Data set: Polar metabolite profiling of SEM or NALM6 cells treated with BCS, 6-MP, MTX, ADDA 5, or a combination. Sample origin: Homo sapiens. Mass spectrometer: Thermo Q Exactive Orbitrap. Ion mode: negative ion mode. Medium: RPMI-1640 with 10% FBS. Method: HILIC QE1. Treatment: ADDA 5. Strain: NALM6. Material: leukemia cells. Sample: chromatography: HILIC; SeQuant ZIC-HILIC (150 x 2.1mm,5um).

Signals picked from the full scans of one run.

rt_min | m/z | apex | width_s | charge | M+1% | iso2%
8.51 | 135.030 | 1.1e7 | 15 | - | - | -
8.51 | 277.057 | 9.7e6 | 4 | 1 | 11 | 1
8.51 | 534.124 | 8.8e6 | 5 | 1 | 19 | 6
8.54 | 191.020 | 5.6e7 | 11 | 1 | 7 | -
8.54 | 129.020 | 3.5e7 | 8 | 1 | 6 | 1
8.54 | 367.052 | 3.1e7 | 6 | 1 | 12 | 4
8.62 | 394.966 | 4.2e7 | 3 | 1 | 14 | 7
8.62 | 367.053 | 2.9e7 | 3 | 1 | 15 | 4
8.62 | 138.020 | 1.8e7 | 8 | 1 | 7 | -
8.62 | 375.038 | 1.2e7 | 3 | 1 | 14 | 3
8.62 | 277.057 | 1.2e7 | 3 | - | - | -
8.62 | 309.019 | 1.1e7 | 3 | 1 | 13 | 4
8.62 | 306.986 | 8.2e6 | 3 | 1 | 10 | 10
8.62 | 175.034 | 7.5e6 | 15 | - | - | -
8.65 | 174.017 | 1.1e7 | 6 | - | - | -
8.73 | 503.055 | 2.0e7 | 2 | 1 | 18 | -
8.73 | 304.062 | 1.6e7 | 2 | 1 | 11 | 4
8.73 | 394.966 | 1.1e7 | 2 | 1 | 16 | 2
8.81 | 197.987 | 6.3e7 | 11 | 1 | 8 | 5
8.81 | 153.997 | 5.9e7 | 11 | - | - | -
8.81 | 503.056 | 4.5e7 | 3 | 1 | 19 | 7
8.81 | 304.061 | 3.5e7 | 3 | 1 | 11 | 4
8.81 | 394.966 | 1.9e7 | 3 | 1 | 16 | 8
8.81 | 132.030 | 1.1e7 | 10 | - | - | -
8.81 | 435.079 | 9.5e6 | 3 | 1 | 15 | 6
8.81 | 506.059 | 8.0e6 | 3 | 1 | 18 | 7
8.86 | 191.020 | 4.8e7 | 8 | - | - | -
8.86 | 147.030 | 2.2e7 | 10 | 1 | 5 | -
8.86 | 94.981 | 8.3e6 | 8 | - | - | -
8.86 | 87.009 | 8.1e6 | 8 | - | - | -
8.86 | 101.025 | 7.7e6 | 10 | 1 | 4 | -
8.89 | 503.056 | 2.3e7 | 5 | 1 | 20 | -
8.89 | 129.020 | 2.0e7 | 10 | 1 | 6 | -
8.89 | 394.966 | 2.0e7 | 5 | 1 | 14 | 7
8.89 | 145.014 | 1.8e7 | 11 | - | - | -
8.89 | 304.062 | 1.4e7 | 5 | - | - | -
8.89 | 164.057 | 7.6e6 | 6 | - | - | -
8.91 | 339.960 | 9.7e6 | 4 | 1 | 12 | 8
9.05 | 197.987 | 3.5e7 | 11 | 1 | 6 | 4
9.05 | 75.009 | 9.0e6 | 11 | - | - | -
9.08 | 175.025 | 1.2e8 | 8 | 1 | 6 | -
9.08 | 394.966 | 3.7e7 | 3 | 1 | 15 | 7
9.08 | 87.009 | 3.7e7 | 5 | - | - | -
9.08 | 409.044 | 3.5e7 | 3 | - | - | -
9.08 | 339.960 | 3.3e7 | 4 | 1 | 13 | 9
9.08 | 391.034 | 2.9e7 | 3 | 1 | 13 | 3
9.08 | 153.997 | 2.7e7 | 11 | - | - | -
9.08 | 164.057 | 2.2e7 | 10 | - | - | -
9.08 | 128.036 | 1.9e7 | 6 | 1 | 5 | -
9.08 | 135.030 | 1.1e7 | 13 | - | - | -
9.08 | 367.053 | 1.0e7 | 4 | 1 | 12 | 3
9.08 | 408.048 | 8.5e6 | 3 | - | - | -
9.08 | 146.046 | 7.5e6 | 8 | - | - | -
9.13 | 409.044 | 3.7e7 | 10 | 1 | 14 | -
9.13 | 391.034 | 2.7e7 | 10 | - | - | -
9.13 | 394.966 | 2.4e7 | 3 | - | - | -
9.13 | 427.054 | 1.6e7 | 14 | - | - | -
9.13 | 606.076 | 1.4e7 | 4 | 1 | 20 | 6
9.13 | 408.048 | 8.9e6 | 10 | - | - | -
9.16 | 147.030 | 2.2e8 | 6 | 1 | 6 | 1
9.16 | 191.020 | 2.1e8 | 6 | 1 | 7 | 1
9.16 | 209.031 | 4.3e7 | 6 | - | - | -
9.16 | 111.009 | 4.2e7 | 6 | - | - | -
9.16 | 383.048 | 2.4e7 | 4 | 1 | 14 | 4
9.16 | 401.058 | 2.2e7 | 5 | 1 | 13 | 4
9.16 | 101.025 | 2.2e7 | 6 | 1 | 5 | -
9.16 | 85.030 | 1.7e7 | 6 | - | - | -
9.16 | 99.009 | 1.6e7 | 6 | 1 | 4 | -
9.16 | 419.069 | 1.2e7 | 5 | - | - | -
9.16 | 117.019 | 8.6e6 | 10 | - | - | -
9.40 | 129.019 | 2.8e8 | 7 | 1 | 6 | 1
9.40 | 147.030 | 2.6e8 | 7 | 1 | 6 | 1
9.40 | 191.020 | 2.1e8 | 7 | 1 | 7 | 1
9.40 | 87.009 | 7.2e7 | 7 | 1 | 3 | 1
9.40 | 111.009 | 5.5e7 | 8 | 1 | 6 | 1
9.40 | 209.031 | 4.7e7 | 7 | 1 | 6 | 1
9.40 | 409.044 | 4.4e7 | 3 | 1 | 13 | 4
9.40 | 165.041 | 3.5e7 | 7 | 1 | 5 | 1
9.40 | 277.944 | 3.3e7 | 3 | 1 | 6 | 9
9.40 | 391.034 | 3.2e7 | 3 | 1 | 13 | 3
9.40 | 197.987 | 3.1e7 | 21 | - | - | -
9.40 | 175.025 | 3.0e7 | 13 | 1 | 6 | -
9.40 | 101.024 | 3.0e7 | 7 | 1 | 3 | -
9.40 | 145.015 | 2.3e7 | 11 | 1 | 5 | 6
9.40 | 99.009 | 2.0e7 | 7 | 1 | 4 | -
9.40 | 401.058 | 2.0e7 | 3 | 1 | 14 | 4
9.40 | 127.004 | 2.0e7 | 10 | - | - | -
9.40 | 383.048 | 2.0e7 | 3 | 1 | 13 | 2
9.40 | 427.055 | 1.8e7 | 3 | 1 | 14 | -
9.40 | 105.019 | 1.8e7 | 7 | - | - | -
9.40 | 75.009 | 1.7e7 | 5 | - | - | -
9.40 | 128.036 | 1.6e7 | 16 | 1 | 3 | -
9.40 | 85.030 | 1.4e7 | 7 | 1 | 4 | -
9.40 | 173.009 | 1.2e7 | 7 | 1 | 6 | -
9.40 | 419.069 | 1.2e7 | 3 | 1 | 14 | 4
9.40 | 408.048 | 1.0e7 | 3 | - | - | -
9.40 | 117.019 | 8.4e6 | 7 | 1 | 4 | -
9.40 | 83.014 | 8.3e6 | 7 | 1 | 4 | -
9.46 | 163.025 | 3.1e7 | 10 | 1 | 5 | -
9.46 | 207.015 | 2.4e7 | 10 | 1 | 6 | -
9.51 | 105.019 | 2.1e7 | 6 | - | - | -
9.54 | 407.028 | 3.1e7 | 9 | 1 | 13 | -
9.54 | 423.024 | 2.7e7 | 3 | 1 | 13 | -
9.54 | 394.966 | 2.0e7 | 4 | - | - | -
9.54 | 425.039 | 1.7e7 | 10 | 1 | 14 | -
9.59 | 75.009 | 2.2e7 | 6 | - | - | -
9.59 | 423.024 | 2.2e7 | 5 | - | - | -
9.59 | 245.972 | 8.9e6 | 8 | 1 | 7 | 5
9.62 | 394.966 | 2.1e7 | 8 | 1 | 16 | 2
9.62 | 426.956 | 1.5e7 | 9 | 1 | 15 | -
9.64 | 128.036 | 1.1e7 | 5 | - | - | -
9.73 | 163.025 | 2.6e7 | 7 | - | - | -
9.83 | 133.014 | 3.3e7 | 16 | - | - | -
9.83 | 179.056 | 1.0e7 | 11 | 1 | 7 | -
9.83 | 363.002 | 7.6e6 | 5 | 1 | 12 | 4
9.94 | 135.030 | 4.5e7 | 7 | 1 | 4 | 1
9.94 | 153.997 | 2.6e7 | 7 | - | - | -
9.94 | 394.966 | 2.5e7 | 3 | 1 | 14 | 8
9.94 | 393.013 | 1.8e7 | 3 | 1 | 12 | 3
9.94 | 426.956 | 1.3e7 | 3 | 1 | 15 | 7
9.94 | 207.015 | 1.2e7 | 7 | 1 | 6 | -
9.94 | 128.036 | 1.1e7 | 16 | - | - | -
10.08 | 135.030 | 2.1e8 | 10 | 1 | 4 | -
10.13 | 423.023 | 8.9e7 | 3 | 1 | 13 | 3
10.13 | 422.027 | 2.2e7 | 3 | - | - | -
10.13 | 505.989 | 1.2e7 | 4 | 1 | 13 | 3
10.13 | 394.965 | 7.8e6 | 3 | 1 | 20 | -
10.24 | 135.030 | 2.9e8 | 5 | 1 | 5 | -
10.24 | 423.023 | 8.8e7 | 5 | 1 | 14 | 4
10.24 | 422.027 | 2.1e7 | 5 | - | - | -
10.24 | 105.019 | 1.5e7 | 5 | - | - | -
10.24 | 129.019 | 9.9e6 | 5 | - | - | -
10.24 | 394.965 | 8.5e6 | 4 | - | - | -
10.32 | 423.023 | 1.0e8 | 3 | 1 | 13 | -
10.32 | 422.027 | 2.4e7 | 3 | - | - | -
10.32 | 505.989 | 1.1e7 | 3 | 1 | 12 | 3
10.38 | 207.015 | 1.5e7 | 8 | - | - | -
10.43 | 423.023 | 9.4e7 | 3 | 1 | 13 | 3
10.43 | 422.027 | 2.3e7 | 3 | - | - | -
10.43 | 394.965 | 1.4e7 | 3 | - | - | -
10.51 | 423.023 | 5.4e7 | 5 | - | - | -
10.57 | 423.023 | 7.6e7 | 3 | 1 | 13 | 3
10.57 | 153.997 | 3.1e7 | 7 | - | - | -
10.57 | 335.007 | 3.1e7 | 4 | 1 | 8 | 3
10.57 | 197.987 | 2.8e7 | 16 | - | - | -
10.57 | 394.965 | 2.7e7 | 4 | 1 | 15 | 8
10.57 | 422.027 | 1.8e7 | 7 | - | - | -
10.57 | 357.970 | 8.4e6 | 4 | 1 | 12 | 9
10.59 | 118.999 | 1.2e7 | 8 | - | - | -
10.87 | 165.040 | 4.6e7 | 8 | 1 | 6 | 1
10.87 | 209.030 | 1.7e7 | 11 | - | - | -
10.89 | 307.012 | 1.7e7 | 5 | - | - | -
10.89 | 197.987 | 1.5e7 | 10 | 1 | 8 | 5
11.06 | 220.940 | 2.5e7 | 3 | 1 | 4 | 4
11.06 | 154.015 | 2.3e7 | 7 | 1 | 6 | -
11.06 | 307.012 | 2.0e7 | 3 | 1 | 9 | -
11.06 | 394.965 | 1.7e7 | 3 | 1 | 16 | 7
11.06 | 148.955 | 1.5e7 | 7 | - | - | -
11.06 | 175.025 | 1.0e7 | 16 | 1 | 7 | -
11.06 | 298.917 | 8.2e6 | 3 | - | - | -
11.17 | 204.999 | 1.2e7 | 7 | 1 | 6 | 1
11.28 | 88.988 | 2.6e7 | 8 | - | - | -
11.28 | 198.004 | 1.5e7 | 15 | - | - | -
11.30 | 154.014 | 2.1e7 | 11 | - | - | -
11.30 | 153.997 | 2.0e7 | 23 | - | - | -
11.49 | 198.004 | 1.9e7 | 10 | 1 | 8 | 1
11.49 | 191.020 | 1.4e7 | 10 | 1 | 6 | 1
11.52 | 153.997 | 2.7e7 | 13 | 1 | 6 | 5
11.52 | 197.987 | 2.1e7 | 11 | 1 | 8 | 5
11.52 | 154.014 | 2.0e7 | 8 | 1 | 6 | 1
11.52 | 394.965 | 1.3e7 | 7 | 1 | 15 | 7
11.52 | 135.030 | 8.3e6 | 8 | 1 | 4 | 5
11.77 | 153.997 | 8.2e8 | 7 | - | - | -
11.77 | 197.987 | 3.4e8 | 7 | 1 | 7 | 5
11.77 | 106.996 | 1.7e8 | 5 | - | - | -
11.77 | 123.999 | 9.0e7 | 7 | - | - | -
11.77 | 394.965 | 3.0e7 | 3 | 1 | 16 | 9
11.77 | 175.025 | 1.2e7 | 5 | - | - | -
12.18 | 394.965 | 8.9e6 | 9 | 1 | 14 | 9
12.29 | 116.983 | 1.8e7 | 5 | - | - | -
12.42 | 197.987 | 1.2e7 | 8 | 1 | 8 | 5
12.42 | 154.015 | 9.5e6 | 7 | 1 | 6 | 1
12.42 | 189.004 | 8.7e6 | 8 | 1 | 7 | 1
12.42 | 394.965 | 7.8e6 | 8 | 1 | 14 | 8
12.48 | 116.983 | 1.6e7 | 10 | - | - | -
12.64 | 198.004 | 7.6e7 | 7 | 1 | 8 | -
12.64 | 154.015 | 3.5e7 | 7 | - | - | -
12.64 | 394.965 | 2.1e7 | 3 | 1 | 15 | 9
12.64 | 153.997 | 1.6e7 | 7 | 1 | 6 | 5
12.64 | 213.982 | 1.3e7 | 7 | - | - | -
12.64 | 197.987 | 1.1e7 | 8 | 1 | 7 | 4
12.78 | 198.004 | 9.0e7 | 7 | 1 | 8 | 1
12.78 | 154.015 | 4.5e7 | 7 | - | - | -
12.78 | 197.987 | 2.0e7 | 10 | 1 | 8 | 4
12.78 | 394.965 | 1.8e7 | 3 | 1 | 17 | 8
12.78 | 153.997 | 1.5e7 | 10 | 1 | 5 | 4
12.78 | 213.982 | 1.4e7 | 7 | 1 | 8 | 4
12.97 | 198.004 | 8.7e7 | 5 | - | - | -
12.97 | 154.015 | 4.4e7 | 7 | - | - | -
12.97 | 394.965 | 2.1e7 | 3 | 1 | 15 | 8
